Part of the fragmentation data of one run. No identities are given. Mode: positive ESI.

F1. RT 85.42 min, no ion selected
Product m/z | norm. int.
--- | ---
636.70 | 100
652.90 | 50
894.60 | 50

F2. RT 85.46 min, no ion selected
Product m/z | norm. int.
--- | ---
1059.60 | 100

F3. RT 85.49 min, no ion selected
Product m/z | norm. int.
--- | ---
667.40 | 100
970.00 | 100

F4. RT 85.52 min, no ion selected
Product m/z | norm. int.
--- | ---
610.90 | 100
973.50 | 50

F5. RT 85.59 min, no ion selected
Product m/z | norm. int.
--- | ---
598.20 | 100

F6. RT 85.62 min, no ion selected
Product m/z | norm. int.
--- | ---
638.80 | 100
1024.50 | 100

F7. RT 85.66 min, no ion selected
Product m/z | norm. int.
--- | ---
1053.80 | 100

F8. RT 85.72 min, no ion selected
Product m/z | norm. int.
--- | ---
639.60 | 100

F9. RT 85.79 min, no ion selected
Product m/z | norm. int.
--- | ---
568.90 | 100
570.60 | 100

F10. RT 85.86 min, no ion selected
Product m/z | norm. int.
--- | ---
540.90 | 100

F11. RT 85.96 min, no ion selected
Product m/z | norm. int.
--- | ---
622.00 | 100
1024.10 | 50

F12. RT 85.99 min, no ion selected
Product m/z | norm. int.
--- | ---
648.90 | 100

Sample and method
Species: Homo sapiens
Mass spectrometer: ABI Sciex 4000 QTrap
Sample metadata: method: reversed phase, PC detection; material: cultured human fibroblasts; chromatography: Reversed phase; Aquity BEH C18 (150 × 1.0 mm, 1.7 μm)
Title: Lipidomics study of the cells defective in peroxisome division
